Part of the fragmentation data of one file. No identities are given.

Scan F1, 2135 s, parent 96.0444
mz           Rel. Int.
68.0495      2
96.0444      100
